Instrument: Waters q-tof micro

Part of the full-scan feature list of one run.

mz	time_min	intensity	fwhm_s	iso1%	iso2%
697.592	8.09	2.1e3	3	-	-
796.751	8.09	1.6e3	2	-	-
759.687	8.09	2.2e3	2	-	-
934.781	8.09	2.0e3	1	-	-
754.727	8.09	1.6e3	1	-	-
790.552	8.09	1.5e3	2	-	-
1007.877	8.09	1.6e3	7	-	-
961.849	8.09	1.4e3	3	-	-
806.758	8.09	1.4e3	6	-	-
893.758	8.10	7.3e3	6	62	-
920.781	8.10	2.1e3	2	-	-
883.717	8.10	7.6e3	5	52	25
1019.874	8.10	3.1e3	6	64	26
983.805	8.10	6.9e3	7	64	-
744.666	8.10	6.6e3	3	69	20
999.776	8.10	5.2e3	7	64	34
909.733	8.10	5.0e3	6	66	-
865.799	8.10	3.9e3	4	-	-
934.821	8.10	2.8e3	4	53	-
960.819	8.10	2.2e3	2	-	-
749.622	8.10	1.9e3	3	70	-
839.791	8.10	1.9e3	2	-	-
919.800	8.10	1.6e3	2	-	-
965.837	8.10	1.4e3	3	-	-
841.726	8.11	9.4e3	3	69	21
857.699	8.11	5.9e3	3	54	21
895.756	8.11	1.6e3	2	-	-
765.592	8.11	1.4e3	3	70	-
913.762	8.12	4.2e3	3	-	-
975.768	8.12	4.2e3	7	27	-
831.689	8.12	2.3e3	3	-	-
722.510	8.12	1.9e3	8	-	-
936.821	8.12	1.5e3	2	71	-
1034.852	8.12	1.5e3	2	89	68
815.710	8.13	3.8e3	3	52	-
929.733	8.13	2.8e3	3	51	-
949.830	8.13	1.9e3	3	-	-
1004.863	8.13	7.0e3	5	-	-
909.806	8.13	5.8e3	3	43	-
895.715	8.13	4.3e3	2	78	-
708.506	8.13	1.4e3	8	-	-
887.746	8.13	3.5e3	3	-	-
853.734	8.13	1.9e3	2	-	-
1035.843	8.13	1.4e3	4	71	-
832.682	8.13	1.4e3	3	-	-
883.705	8.14	3.4e3	2	-	-
1000.777	8.14	3.1e3	2	-	-
982.870	8.14	2.4e3	7	-	-
1010.816	8.14	2.1e3	4	-	-
1005.865	8.14	6.7e3	5	50	-
1025.788	8.14	2.1e3	3	-	-
881.743	8.14	2.0e3	1	-	-
1032.885	8.14	1.9e3	4	-	-
956.834	8.14	1.5e3	2	-	-
1045.889	8.14	1.3e3	3	-	-
903.718	8.14	1.9e3	4	58	-
882.786	8.15	6.9e3	2	-	-
945.789	8.15	3.4e3	4	57	-
1009.822	8.15	2.9e3	5	-	-
950.746	8.15	1.6e3	2	-	-
858.715	8.15	1.5e3	2	-	-
961.760	8.15	2.4e3	4	-	-
855.729	8.15	1.5e3	2	-	-
1031.883	8.16	1.9e3	8	-	-
960.814	8.16	1.6e3	3	-	-
919.769	8.16	4.2e3	3	66	-
834.789	8.16	3.8e3	3	67	-
839.752	8.16	1.9e3	2	73	-
860.800	8.16	1.7e3	3	49	-
895.711	8.16	1.6e3	1	-	-
1079.936	8.16	1.5e3	4	107	-
971.807	8.16	1.3e3	4	57	-
935.750	8.17	4.1e3	6	55	26
1013.863	8.17	2.3e3	3	-	-
1007.867	8.17	1.4e3	2	-	-
987.773	8.17	1.3e3	3	-	-
808.775	8.17	4.2e3	2	51	-
987.862	8.17	1.9e3	1	-	-
946.791	8.17	1.8e3	3	-	-
859.801	8.17	1.3e3	1	-	-
884.796	8.18	3.1e3	3	-	-
986.844	8.18	2.5e3	4	-	-
1030.879	8.18	2.2e3	7	-	-
856.738	8.18	1.8e3	2	-	-
987.852	8.18	2.6e3	2	25	-
986.861	8.18	3.1e3	2	-	-
906.742	8.19	1.6e3	1	-	-
959.786	8.19	1.4e3	2	-	-
940.833	8.19	7.9e3	7	-	-
893.766	8.19	2.0e3	1	-	-
926.737	8.19	1.7e3	3	-	-
1056.893	8.19	1.4e3	5	79	-
966.849	8.19	4.1e3	7	-	-
863.795	8.19	2.1e3	1	-	-
959.873	8.19	1.4e3	4	-	-
958.881	8.20	2.8e3	4	-	-
863.780	8.20	2.5e3	2	-	-
1006.875	8.20	2.1e3	3	-	-
937.852	8.20	1.5e3	2	-	-
992.869	8.20	2.0e3	3	-	-
945.778	8.20	1.6e3	2	-	-
994.872	8.20	1.4e3	4	-	-
910.818	8.20	1.0e4	3	65	-
957.871	8.20	2.4e3	2	-	-
1053.926	8.20	1.8e3	2	76	-
932.858	8.21	7.7e3	4	-	-
915.805	8.21	6.2e3	2	-	-
900.722	8.21	2.7e3	1	-	-
937.832	8.21	1.7e3	3	81	-
971.853	8.21	1.6e3	6	32	-
950.764	8.21	5.6e3	12	-	-
976.772	8.21	1.7e3	3	-	-
1053.911	8.21	1.3e3	2	-	-
603.534	8.22	3.4e3	3	48	-
874.710	8.22	1.6e3	3	-	-
790.560	8.22	1.6e3	7	-	-
859.772	8.22	1.5e3	2	-	-
859.782	8.22	2.0e3	3	60	-
975.800	8.22	1.4e3	1	-	-
957.774	8.22	1.4e3	2	-	-
912.826	8.23	2.8e3	2	-	-
941.862	8.23	1.5e3	2	-	-
577.519	8.23	9.0e3	4	43	-
941.827	8.23	2.6e3	4	-	-
834.773	8.23	1.5e3	2	-	-
900.738	8.24	3.3e3	3	-	-
1005.883	8.24	2.4e3	2	-	-
907.862	8.24	2.3e3	2	-	-
886.823	8.24	1.7e3	2	-	-
1026.889	8.24	1.4e3	2	-	-
889.767	8.24	2.9e3	3	-	-
894.823	8.24	2.6e3	3	-	-
976.777	8.24	2.1e3	3	-	-
946.856	8.24	1.3e3	2	38	-
867.792	8.25	2.3e3	2	-	-
888.818	8.25	1.7e3	2	-	-
551.503	8.25	7.5e3	3	38	7
854.801	8.25	5.0e3	3	-	-
579.532	8.25	1.4e3	5	-	-
866.803	8.26	9.2e3	9	41	-
932.882	8.26	1.7e3	1	-	-
863.753	8.26	1.4e3	2	-	-
884.772	8.26	3.8e3	2	-	-
958.880	8.26	1.7e3	1	-	-
888.795	8.26	1.5e3	2	-	-
575.507	8.26	1.4e3	2	-	-
859.788	8.27	2.3e3	2	-	-
936.842	8.27	2.1e3	5	-	-
689.566	8.27	1.3e3	1	-	-
367.336	8.27	1.9e3	3	-	-
900.817	8.27	1.5e3	1	-	-
189.163	8.27	1.5e3	3	-	-
673.589	8.28	1.0e4	3	49	13
161.133	8.28	5.2e3	3	11	-
243.210	8.28	3.3e3	3	-	-
147.117	8.28	2.6e3	3	-	-
1019.955	8.28	2.5e3	2	94	30
135.117	8.28	2.3e3	3	-	-
257.228	8.28	1.9e3	3	-	-
203.180	8.28	1.5e3	3	-	-
233.226	8.28	1.5e3	3	-	-
962.859	8.28	1.5e3	3	89	54
942.827	8.28	1.5e3	3	-	-
694.650	8.28	6.5e3	3	49	12
175.149	8.28	2.1e3	3	-	-
969.860	8.29	7.5e3	12	61	29
937.826	8.29	1.8e3	2	-	-
998.885	8.29	1.8e3	3	-	-
149.133	8.29	1.7e3	3	-	-
699.605	8.30	5.1e3	3	45	-
561.523	8.30	1.7e3	4	49	-
647.573	8.30	1.4e3	1	-	-
962.822	8.31	1.7e3	2	-	-
834.791	8.31	7.3e3	6	61	-
985.820	8.31	5.2e3	7	63	30
839.740	8.31	4.3e3	6	-	-
875.806	8.31	1.6e3	1	-	-
1006.881	8.31	7.4e3	5	71	40
996.873	8.31	3.5e3	6	-	-
383.331	8.31	2.1e3	3	-	-
1066.905	8.31	1.4e3	1	-	-
843.745	8.32	3.8e3	1	-	-
1011.835	8.32	2.1e3	7	73	34
920.869	8.32	1.5e3	3	-	-
975.778	8.32	8.0e3	4	66	29
564.542	8.32	1.4e3	4	-	-
939.771	8.32	1.3e3	4	-	-
720.667	8.32	6.4e3	4	65	23
921.791	8.32	5.4e3	5	76	-
995.875	8.32	5.4e3	5	-	-
893.828	8.32	3.4e3	4	-	-
746.682	8.32	2.7e3	4	-	-
860.806	8.33	4.9e3	6	67	61
725.620	8.33	4.7e3	3	52	-
840.764	8.33	4.6e3	3	31	-
944.856	8.33	4.3e3	4	-	-
535.507	8.33	3.5e3	4	46	-
1012.844	8.33	2.1e3	3	-	-
997.886	8.33	1.5e3	3	-	-
925.746	8.33	1.3e3	3	-	-
952.847	8.33	1.3e3	2	-	-
808.775	8.33	7.5e3	3	67	-
813.731	8.33	5.9e3	4	65	-
843.749	8.33	3.8e3	1	-	-
747.683	8.33	1.8e3	3	50	-
791.745	8.33	1.8e3	3	76	-
1021.888	8.33	1.7e3	7	-	-
984.889	8.33	1.5e3	2	-	-
911.746	8.34	7.9e3	4	63	31
938.766	8.34	2.3e3	5	-	-
830.713	8.34	2.1e3	2	-	-
791.757	8.34	1.9e3	3	70	-
942.847	8.34	5.2e3	8	-	-
563.542	8.34	3.5e3	4	-	-
1032.893	8.34	3.1e3	7	79	-
951.767	8.34	2.9e3	3	-	-
1067.917	8.34	2.6e3	3	-	-
849.801	8.34	2.3e3	3	-	-
963.787	8.34	2.0e3	1	-	-
901.832	8.34	1.3e3	4	-	-
941.817	8.34	1.3e3	1	-	-
815.737	8.34	1.3e3	3	-	-
537.523	8.34	3.2e3	4	30	-
509.493	8.34	2.9e3	2	38	-
898.725	8.34	1.6e3	2	-	-
326.378	8.34	1.4e3	9	-	-
949.760	8.35	8.3e3	14	-	-
886.734	8.35	4.8e3	3	46	-
937.763	8.35	3.7e3	4	-	-
787.715	8.35	3.3e3	3	41	15
810.778	8.35	1.9e3	4	-	-
857.741	8.35	1.8e3	2	-	-
1012.829	8.35	1.5e3	3	-	-
836.784	8.35	2.7e3	2	37	-
897.791	8.35	2.2e3	3	-	-
884.801	8.35	1.9e3	4	-	-
722.510	8.35	1.9e3	7	-	-
869.758	8.36	1.1e4	5	58	23
1066.914	8.36	3.6e3	3	-	-
840.753	8.36	3.1e3	1	31	-
782.757	8.36	2.4e3	3	63	-
947.814	8.36	2.0e3	3	-	-
803.687	8.36	1.4e3	2	-	-
823.787	8.36	1.4e3	2	-	-
788.712	8.36	1.3e3	2	36	-
1040.900	8.36	6.0e3	2	57	32
951.754	8.36	1.8e3	1	64	-
1027.806	8.36	1.8e3	5	-	-
885.732	8.36	8.8e3	3	-	-
772.697	8.36	4.1e3	2	67	21
936.837	8.36	3.0e3	3	-	-
886.816	8.36	2.4e3	4	-	-
793.624	8.36	1.5e3	2	45	-
777.654	8.36	1.3e3	3	59	-
1001.792	8.37	3.0e3	7	-	-
537.519	8.37	2.5e3	2	-	-
840.773	8.37	4.5e3	2	-	-
985.811	8.37	2.7e3	2	-	-
843.742	8.38	4.5e3	3	68	-
912.840	8.38	3.0e3	1	-	-
239.149	8.38	1.4e3	12	-	-
859.716	8.38	3.6e3	3	58	24
968.863	8.38	2.8e3	6	-	-
877.796	8.38	2.1e3	1	-	-
886.830	8.38	2.1e3	3	-	-
948.804	8.38	1.6e3	6	-	-
938.847	8.38	2.2e3	5	67	-
931.750	8.38	1.8e3	3	-	-
986.813	8.38	1.4e3	2	-	-
907.765	8.39	5.7e3	2	-	-
943.844	8.39	4.4e3	4	-	-
915.777	8.39	2.5e3	6	-	-
937.829	8.39	2.6e3	4	-	-
944.847	8.40	2.5e3	3	-	-
995.889	8.40	2.0e3	2	-	-
963.770	8.40	1.7e3	4	81	-
947.801	8.41	2.5e3	3	-	-
953.862	8.41	2.0e3	3	-	-
857.741	8.41	1.6e3	3	-	-
862.818	8.41	3.7e3	5	64	-
960.815	8.41	2.5e3	2	-	-
841.762	8.41	2.0e3	2	68	-
867.776	8.41	1.9e3	3	70	-
937.809	8.42	5.5e3	3	-	-
836.801	8.42	4.1e3	3	60	-
863.819	8.42	1.8e3	5	-	-
912.834	8.42	6.3e3	3	72	-
963.815	8.42	1.6e3	2	-	-
907.749	8.43	2.4e3	2	-	-
918.834	8.43	1.9e3	2	-	-
971.874	8.43	8.7e3	5	-	-
886.819	8.43	5.5e3	2	66	-
892.798	8.43	2.6e3	2	-	-
940.870	8.43	1.3e3	1	-	-
916.835	8.43	4.1e3	3	-	-
962.824	8.43	3.7e3	4	-	-
954.780	8.43	1.4e3	3	-	-
958.872	8.44	8.9e3	6	47	-
948.863	8.44	1.8e3	1	-	-
927.846	8.44	1.4e3	4	-	-
339.344	8.44	1.4e3	4	-	-
972.879	8.44	6.6e3	5	39	10
978.793	8.45	3.4e3	3	-	-
985.886	8.45	1.4e3	5	-	-
939.854	8.45	2.5e3	4	-	-
998.895	8.45	2.3e3	4	-	-
977.787	8.47	5.1e3	8	-	-
1032.893	8.47	2.8e3	3	83	-
912.831	8.47	5.9e3	2	-	-
860.802	8.47	1.5e3	2	-	-
961.884	8.47	1.3e3	1	-	-
984.886	8.47	4.0e3	7	-	-
577.521	8.47	1.9e3	4	-	-
605.550	8.47	1.9e3	4	40	-
917.799	8.48	2.1e3	2	-	-
997.890	8.48	2.6e3	9	-	-
1007.890	8.48	1.9e3	1	-	-
922.859	8.48	1.8e3	2	-	-
579.536	8.48	3.2e3	3	34	-
411.398	8.48	1.5e3	3	-	-
983.883	8.49	8.3e3	6	-	-
985.898	8.49	1.8e3	2	-	-
1034.898	8.49	1.6e3	3	-	-
887.824	8.49	1.4e3	3	-	-
1035.935	8.50	1.6e3	2	-	-
886.809	8.50	2.4e3	3	-	-
882.842	8.50	2.4e3	1	-	-
1013.844	8.50	1.9e3	2	-	-
551.503	8.50	1.6e3	3	-	-
886.828	8.50	1.6e3	2	-	-
978.828	8.50	1.4e3	2	-	-
1008.897	8.51	5.3e3	7	72	-
921.838	8.51	1.9e3	2	-	-
977.796	8.51	4.0e3	2	-	-
988.837	8.51	2.1e3	7	-	-
1030.830	8.51	1.6e3	4	36	-
1003.805	8.51	2.6e3	3	-	-
1013.852	8.51	2.0e3	3	67	-
979.800	8.52	1.3e3	4	-	-
961.821	8.52	6.5e3	11	66	-
987.835	8.52	3.3e3	5	-	-
998.887	8.52	1.8e3	3	-	-
978.794	8.53	3.0e3	3	-	-
1004.813	8.53	2.1e3	7	-	-
985.884	8.53	1.6e3	3	62	-
1036.915	8.53	1.4e3	2	-	-
903.843	8.53	3.3e3	3	-	-
921.855	8.53	1.5e3	4	-	-
889.857	8.53	1.4e3	2	-	-
577.521	8.54	1.6e3	4	-	-
383.329	8.54	1.5e3	2	-	-
939.781	8.54	2.7e3	4	-	-
890.845	8.54	2.7e3	5	58	-
944.865	8.55	4.9e3	4	-	-
1034.911	8.55	3.5e3	6	78	-
946.872	8.55	3.0e3	1	37	-
589.556	8.55	3.0e3	3	48	-
845.796	8.55	2.1e3	4	62	-
696.661	8.55	1.9e3	2	-	-
970.878	8.55	1.8e3	6	-	-
701.627	8.55	1.5e3	2	-	-
370.356	8.55	7.5e3	5	17	-
903.854	8.55	4.1e3	3	-	-
959.871	8.55	2.2e3	3	91	-
924.809	8.55	3.2e3	4	-	-
940.777	8.55	1.5e3	2	-	-
940.802	8.56	2.1e3	2	-	-
722.678	8.56	1.7e3	3	57	-
910.808	8.56	1.7e3	1	-	-
1029.818	8.56	1.4e3	3	-	-
864.831	8.56	6.1e3	4	-	-
888.838	8.56	3.3e3	8	78	-
949.818	8.56	2.9e3	4	-	-
1010.901	8.56	2.0e3	9	-	-
887.752	8.56	1.6e3	3	-	-
1036.916	8.56	1.5e3	2	-	-
923.805	8.56	4.3e3	4	-	-
859.747	8.56	3.3e3	2	-	-
1013.850	8.56	2.0e3	1	75	-
871.765	8.56	1.8e3	2	-	-
877.834	8.57	7.7e3	3	-	-
913.761	8.57	3.1e3	4	-	-
897.790	8.57	5.5e3	3	70	20
819.781	8.57	5.0e3	3	76	-
865.838	8.57	3.3e3	3	-	-
934.873	8.57	1.7e3	2	-	-
914.860	8.58	1.3e3	3	-	-
748.699	8.58	4.3e3	2	54	-
753.654	8.58	2.4e3	3	44	-
820.777	8.58	2.6e3	3	-	-
914.769	8.58	2.4e3	4	-	-
769.631	8.58	1.7e3	2	58	-
853.819	8.59	1.8e3	3	51	-
793.765	8.59	4.6e3	2	71	-
565.553	8.59	2.7e3	3	41	-
551.504	8.59	2.4e3	2	29	-
831.723	8.60	1.0e4	2	46	21
867.801	8.60	7.9e3	2	-	-
851.819	8.60	4.8e3	2	-	-
872.776	8.60	1.6e3	2	-	-
